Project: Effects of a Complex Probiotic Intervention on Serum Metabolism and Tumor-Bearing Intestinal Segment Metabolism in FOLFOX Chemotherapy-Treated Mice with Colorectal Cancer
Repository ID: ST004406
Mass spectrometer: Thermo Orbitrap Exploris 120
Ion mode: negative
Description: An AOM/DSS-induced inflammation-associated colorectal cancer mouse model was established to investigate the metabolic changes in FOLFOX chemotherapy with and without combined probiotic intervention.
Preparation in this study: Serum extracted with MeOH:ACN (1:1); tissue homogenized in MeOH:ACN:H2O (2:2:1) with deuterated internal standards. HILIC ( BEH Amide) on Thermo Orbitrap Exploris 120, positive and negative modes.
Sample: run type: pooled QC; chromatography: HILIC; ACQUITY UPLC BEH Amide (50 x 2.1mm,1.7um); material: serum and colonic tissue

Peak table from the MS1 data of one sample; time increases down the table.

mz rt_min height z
207.077 2.66 1.0e5 -
209.066 2.66 1.0e5 -
154.036 2.66 9.3e4 -
359.118 2.66 9.1e4 -
190.050 2.66 9.0e4 -
282.032 2.66 8.6e4 -
321.080 2.66 7.5e4 -
244.098 2.66 7.4e4 -
324.092 2.66 7.3e4 -
374.144 2.66 6.7e4 -
473.237 2.66 6.6e4 -
217.061 2.66 6.0e4 -
235.083 2.66 6.0e4 -
285.093 2.66 5.7e4 -
387.140 2.66 5.7e4 -
267.123 2.66 5.5e4 -
195.050 2.66 5.3e4 -
253.056 2.66 4.6e4 -
396.150 2.66 4.3e4 -
163.024 2.66 3.9e4 -
291.050 2.66 3.1e4 -
199.010 2.66 3.1e4 -
165.019 2.66 3.0e4 -
138.019 2.66 2.9e4 -
83.014 2.66 2.8e4 -
142.998 2.66 2.7e4 -
281.098 2.67 1.2e6 1
397.114 2.67 3.6e5 -
428.176 2.67 2.8e5 -
303.080 2.67 2.8e5 -
193.035 2.67 2.4e5 -
406.151 2.67 1.8e5 -
128.071 2.67 1.8e5 -
267.082 2.67 9.8e4 -
396.118 2.67 9.2e4 -
251.078 2.67 7.7e4 -
199.058 2.67 6.5e4 -
313.039 2.67 5.6e4 -
431.219 2.67 4.5e4 -
100.004 2.67 3.4e4 -
306.251 2.67 2.5e4 -
455.219 2.67 2.4e4 -
191.055 2.67 2.4e4 -
635.282 2.68 2.6e5 -
146.045 2.68 1.6e5 -
336.134 2.68 1.1e5 -
219.977 2.68 9.7e4 -
143.991 2.68 7.6e4 -
188.092 2.68 5.0e4 -
245.042 2.69 2.3e5 -
247.039 2.69 7.3e4 -
303.070 2.69 4.7e4 -
332.153 2.69 4.4e4 -
435.252 2.69 4.1e4 -
354.102 2.69 4.0e4 -
222.951 2.69 3.2e4 -
404.062 2.69 2.6e4 -
279.046 2.69 2.5e4 -
279.252 2.69 2.3e4 -
325.088 2.70 1.0e6 1
272.061 2.70 9.7e5 1
181.047 2.70 3.5e5 -
254.014 2.70 1.3e5 -
229.007 2.70 8.9e4 -
162.939 2.70 8.8e4 -
148.970 2.70 3.9e4 -
236.004 2.70 3.3e4 -
241.144 2.70 2.4e4 -
437.267 2.70 2.3e4 -
299.072 2.72 4.2e5 1
244.043 2.72 2.0e5 -
311.222 2.72 5.8e4 -
330.030 2.72 4.4e4 -
235.953 2.72 3.1e4 -
258.046 2.72 2.6e4 -
433.235 2.73 3.8e5 1
370.078 2.73 5.5e4 -
171.041 2.73 5.5e4 -
303.094 2.73 4.3e4 -
289.079 2.73 3.7e4 -
139.026 2.74 8.5e5 -
116.035 2.74 3.8e5 -
409.235 2.74 7.1e4 -
330.137 2.74 5.6e4 -
225.926 2.74 5.5e4 -
209.948 2.75 9.2e5 1
267.009 2.75 7.2e5 1
488.003 2.75 3.7e5 -
472.029 2.75 3.2e5 -
282.983 2.75 1.2e5 -
503.977 2.75 9.8e4 -
572.980 2.75 6.0e4 -
550.990 2.75 4.6e4 -
364.086 2.75 4.4e4 -
411.093 2.75 4.3e4 -
493.096 2.75 4.2e4 -
194.905 2.75 4.1e4 -
255.250 2.75 3.7e4 -
395.116 2.75 3.4e4 -
293.211 2.75 2.5e4 -
165.005 2.76 1.7e6 1
387.052 2.76 1.5e6 1
369.120 2.76 1.2e6 -
403.026 2.76 7.8e5 1
592.073 2.76 5.0e5 1
608.047 2.76 5.0e5 1
277.072 2.76 2.9e5 -
397.114 2.76 2.4e5 -
259.012 2.76 2.0e5 -
160.061 2.76 1.9e5 -
74.024 2.76 1.5e5 -
624.020 2.76 1.4e5 -
134.894 2.76 1.2e5 -
461.126 2.76 8.6e4 -
117.038 2.76 8.2e4 -
463.038 2.76 8.2e4 -
299.967 2.76 7.4e4 -
396.118 2.76 6.7e4 -
276.076 2.76 6.5e4 -
425.009 2.76 6.2e4 -
445.131 2.76 6.0e4 -
409.034 2.76 5.8e4 -
342.995 2.76 5.7e4 -
349.050 2.76 5.2e4 -
419.115 2.76 5.0e4 -
460.984 2.76 4.7e4 -
113.024 2.77 1.7e6 -
181.071 2.77 1.0e6 1
71.014 2.77 7.6e5 -
244.066 2.77 5.5e5 -
217.047 2.77 5.1e5 -
340.020 2.77 2.3e5 -
219.045 2.77 1.4e5 -
239.990 2.77 9.5e4 -
469.055 2.77 9.2e4 -
572.125 2.77 8.1e4 -
485.029 2.77 8.1e4 -
227.128 2.77 6.9e4 -
545.040 2.77 6.4e4 -
133.050 2.77 5.2e4 -
127.897 2.77 4.5e4 -
381.083 2.77 4.3e4 -
121.999 2.77 3.3e4 -
143.021 2.77 2.8e4 -
179.020 2.79 6.8e5 -
229.118 2.79 3.2e5 -
328.121 2.79 1.7e5 -
296.098 2.79 1.7e5 -
142.050 2.79 1.6e5 -
339.091 2.79 1.3e5 -
414.234 2.79 1.3e5 -
422.023 2.79 1.3e5 -
144.066 2.79 1.3e5 -
322.113 2.79 1.1e5 -
259.129 2.79 8.9e4 -
504.025 2.79 6.9e4 -
437.997 2.79 5.0e4 -
340.124 2.79 4.8e4 -
301.216 2.79 4.7e4 -
98.024 2.80 9.9e5 -
130.050 2.80 4.9e5 -
183.028 2.80 4.6e5 -
264.034 2.80 1.8e5 -
127.026 2.80 1.2e5 -
122.975 2.80 1.0e5 -
385.114 2.80 9.9e4 -
226.057 2.80 9.9e4 -
191.055 2.80 8.0e4 -
220.995 2.80 8.0e4 -
111.031 2.80 6.6e4 -
286.016 2.80 6.5e4 -
383.993 2.80 6.5e4 -
249.025 2.80 6.2e4 -
519.999 2.80 5.1e4 -
205.028 2.80 4.2e4 -
136.862 2.80 4.1e4 -
344.134 2.81 1.8e6 1
310.150 2.81 1.2e6 1
87.008 2.81 1.2e6 -
278.087 2.81 6.6e5 -
243.098 2.81 5.7e5 -
96.020 2.81 5.5e5 -
193.035 2.81 4.4e5 -
191.019 2.81 3.7e5 -
281.087 2.81 3.1e5 -
283.097 2.81 2.9e5 -
179.045 2.81 2.6e5 -
285.100 2.81 2.4e5 -
225.061 2.81 2.4e5 -
383.145 2.81 2.1e5 -
285.070 2.81 2.0e5 -
155.046 2.81 1.8e5 -
115.003 2.81 1.8e5 -
208.028 2.81 1.7e5 -
362.094 2.81 1.6e5 -
236.104 2.81 1.6e5 -
381.007 2.81 1.5e5 -
150.048 2.81 1.5e5 -
243.048 2.81 1.3e5 -
313.168 2.81 1.3e5 -
151.006 2.81 1.2e5 -
111.020 2.81 1.1e5 -
229.144 2.81 8.9e4 -
222.061 2.81 8.4e4 -
459.295 2.81 8.4e4 -
102.019 2.81 8.2e4 -
121.039 2.81 8.2e4 -
196.061 2.81 7.8e4 -
349.124 2.81 7.7e4 -
261.058 2.81 7.3e4 -
282.100 2.81 7.2e4 -
461.310 2.81 7.2e4 -
463.326 2.81 7.0e4 -
101.019 2.81 6.9e4 -
335.108 2.81 6.8e4 -
267.072 2.81 6.6e4 -
239.060 2.81 6.2e4 -
158.988 2.81 5.8e4 -
199.010 2.81 5.0e4 -
320.985 2.81 4.8e4 -
145.098 2.81 4.7e4 -
238.993 2.81 4.7e4 -
297.279 2.81 4.2e4 -
262.047 2.81 3.2e4 -
359.118 2.82 1.7e6 1
324.092 2.82 8.8e5 -
546.170 2.82 8.8e5 -
95.013 2.82 8.1e5 -
82.029 2.82 5.2e5 -
129.030 2.82 5.1e5 -
267.082 2.82 4.8e5 -
309.092 2.82 3.8e5 -
87.020 2.82 3.8e5 -
105.037 2.82 3.7e5 -
299.005 2.82 3.4e5 -
253.055 2.82 2.7e5 -
268.066 2.82 2.6e5 -
473.238 2.82 2.4e5 1
99.008 2.82 2.2e5 -
169.061 2.82 2.1e5 -
156.052 2.82 1.9e5 -
311.061 2.82 1.9e5 -
325.160 2.82 1.7e5 -
147.029 2.82 1.5e5 -
370.111 2.82 1.4e5 -
82.954 2.82 1.3e5 -
240.098 2.82 1.3e5 -
463.092 2.82 1.3e5 -
174.992 2.82 1.2e5 -
265.068 2.82 1.2e5 -
86.024 2.82 1.0e5 -
72.993 2.82 9.1e4 -
321.079 2.82 8.9e4 -
246.074 2.82 8.8e4 -
114.019 2.82 8.7e4 -
366.138 2.82 8.5e4 -
293.048 2.82 8.3e4 -
422.114 2.82 8.3e4 -
282.082 2.82 8.1e4 -
112.015 2.82 7.8e4 -
229.002 2.82 7.3e4 -
337.053 2.82 6.8e4 -
495.033 2.82 4.9e4 -
258.981 2.82 4.9e4 -
270.251 2.82 4.9e4 -
554.256 2.82 4.7e4 -
158.939 2.82 4.6e4 -
282.032 2.82 4.1e4 -
260.979 2.82 3.7e4 -
117.019 2.83 3.8e5 -
129.019 2.83 2.3e5 -
283.028 2.83 2.2e5 -
550.313 2.83 2.1e5 -
254.015 2.83 2.1e5 -
283.067 2.83 1.9e5 -
155.001 2.83 1.8e5 -
333.006 2.83 1.5e5 -
307.083 2.83 1.5e5 -
260.077 2.83 1.5e5 -
147.066 2.83 1.4e5 -
219.077 2.83 1.1e5 -
162.022 2.83 9.4e4 -
223.019 2.83 9.1e4 -
299.097 2.83 8.6e4 -
452.081 2.83 8.5e4 -
261.046 2.83 7.9e4 -
100.040 2.83 7.2e4 -
161.008 2.83 6.3e4 -
153.016 2.83 6.3e4 -
251.095 2.83 5.9e4 -
155.020 2.83 5.7e4 -
277.032 2.83 5.5e4 -
91.776 2.83 4.4e4 -
201.025 2.84 9.6e5 1
306.032 2.84 2.6e5 -
314.064 2.84 2.5e5 -
367.135 2.84 2.4e5 -
130.998 2.84 1.5e5 -
302.071 2.84 1.5e5 -
132.867 2.84 1.5e5 -
150.039 2.84 1.5e5 -
290.054 2.84 1.1e5 -
210.016 2.84 1.1e5 -
297.082 2.84 7.9e4 -
279.090 2.84 7.0e4 -
186.076 2.84 6.5e4 -
352.124 2.84 5.0e4 -
79.957 2.85 7.2e5 -
179.107 2.85 2.7e5 -
223.097 2.85 2.2e5 -
281.066 2.85 1.7e5 -
205.052 2.85 1.5e5 -
157.025 2.85 1.3e5 -
113.035 2.85 6.9e4 -
413.289 2.85 6.6e4 -
271.091 2.85 6.3e4 -
236.970 2.85 4.9e4 -
277.081 2.85 4.4e4 -
235.973 2.86 2.0e5 -
225.087 2.86 2.0e5 -
94.980 2.86 1.3e5 -
112.040 2.86 1.1e5 -
245.059 2.86 9.1e4 -
248.059 2.86 7.7e4 -
188.056 2.86 5.5e4 -
281.258 2.86 5.2e4 -
329.247 2.86 5.1e4 -
137.035 2.87 9.1e5 -
415.144 2.87 8.9e5 -
278.980 2.87 4.5e5 -
387.106 2.87 2.5e5 -
662.015 2.87 2.3e5 -
948.590 2.87 1.8e5 -
423.130 2.87 1.7e5 -
898.070 2.87 1.4e5 -
1022.088 2.87 1.3e5 1
1162.070 2.87 1.3e5 -
112.051 2.87 1.2e5 -
106.980 2.87 1.1e5 -
379.067 2.87 1.0e5 -
948.092 2.87 9.6e4 -
885.586 2.87 8.3e4 2
212.034 2.87 7.8e4 -
664.013 2.87 7.1e4 -
306.085 2.87 6.0e4 -
163.006 2.87 4.5e4 -
125.006 2.89 1.4e6 -
1124.119 2.89 1.3e6 1
936.599 2.89 9.0e5 1
303.232 2.89 7.9e5 -
1061.613 2.89 7.5e5 1
811.585 2.89 5.6e5 1
938.098 2.89 4.1e5 -
374.035 2.89 4.0e5 -
937.099 2.89 3.4e5 -
947.590 2.89 1.8e5 -
1072.604 2.89 1.8e5 2
878.086 2.89 1.8e5 -
1197.620 2.89 1.8e5 -
1136.108 2.89 1.8e5 -
1146.100 2.89 1.7e5 1
1037.057 2.89 1.7e5 -
253.107 2.89 1.6e5 -
305.247 2.89 1.5e5 -
81.953 2.89 1.3e5 -
267.232 2.89 1.2e5 -
956.574 2.89 1.2e5 -
133.014 2.89 9.2e4 -
381.083 2.89 8.6e4 -
1092.582 2.89 7.8e4 -
430.953 2.89 6.5e4 -
307.263 2.89 5.8e4 -
286.059 2.90 7.4e5 -
125.004 2.90 6.1e5 -
199.072 2.90 3.0e5 -
787.031 2.90 2.9e5 -
181.000 2.90 1.8e5 -
266.018 2.90 1.6e5 -
474.107 2.90 1.5e5 -
331.011 2.90 1.3e5 -
242.077 2.90 1.2e5 -
166.017 2.90 1.1e5 -
307.045 2.90 1.0e5 -
1039.056 2.90 9.1e4 -
128.007 2.90 9.1e4 -
642.090 2.90 8.1e4 -
171.102 2.90 8.1e4 -
280.990 2.90 6.9e4 -
152.002 2.90 5.0e4 -
163.061 2.90 5.0e4 -
278.220 2.90 4.7e4 -
332.078 2.91 1.1e6 2
403.101 2.91 1.0e6 1
492.118 2.91 7.7e5 1
521.032 2.91 5.3e5 1
211.038 2.91 5.1e5 -
646.046 2.91 4.0e5 -
411.982 2.91 3.7e5 -
537.005 2.91 3.3e5 -
396.004 2.91 2.6e5 -
